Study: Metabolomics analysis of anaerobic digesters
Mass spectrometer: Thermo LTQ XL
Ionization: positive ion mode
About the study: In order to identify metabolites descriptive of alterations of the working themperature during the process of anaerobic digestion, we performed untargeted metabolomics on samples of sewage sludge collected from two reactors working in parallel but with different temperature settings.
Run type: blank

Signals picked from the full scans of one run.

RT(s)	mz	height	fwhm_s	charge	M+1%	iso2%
6	59.060	3.3e5	4	-	-	-
6	286.099	5.4e3	9	-	-	-
9	177.043	5.3e3	11	-	-	-
11	82.052	6.5e3	17	-	-	-
13	104.992	1.0e4	9	-	-	-
13	120.966	9.2e3	5	-	-	-
15	268.097	1.4e4	22	-	-	-
17	164.110	1.8e5	12	-	-	-
17	81.987	3.9e4	17	-	-	-
20	88.075	3.7e5	7	-	-	-
20	59.060	3.5e5	8	-	-	-
20	112.050	7.4e3	10	-	-	-
20	289.112	5.8e3	15	-	-	-
21	210.079	6.4e3	33	-	-	-
21	527.434	5.5e3	6	-	-	-
21	255.243	5.4e3	11	-	-	-
22	60.044	3.1e5	5	-	-	-
23	288.118	6.4e3	7	-	-	-
24	60.044	3.6e5	10	-	-	-
24	268.103	1.3e4	36	-	-	-
25	59.060	3.1e5	4	-	-	-
26	152.959	1.2e4	12	-	-	-
26	206.024	5.5e3	24	-	-	-
27	123.092	1.5e4	4	-	-	-
27	112.896	1.1e4	8	-	-	-
28	88.075	3.6e5	4	-	-	-
28	60.044	3.4e5	6	-	-	-
28	164.110	1.6e5	6	-	-	-
28	286.107	1.4e4	9	-	-	-
28	81.044	7.0e3	11	-	-	-
28	163.132	5.0e3	17	-	-	-
29	59.060	3.1e5	5	-	-	-
31	286.120	1.6e4	21	-	-	-
31	198.922	1.1e4	7	-	-	-
31	540.446	5.8e3	15	-	-	-
32	88.075	3.5e5	8	-	-	-
32	427.377	4.1e4	6	1	26	-
35	59.060	3.5e5	7	-	-	-
35	105.042	1.2e4	11	-	-	-
35	463.129	5.0e3	5	-	-	-
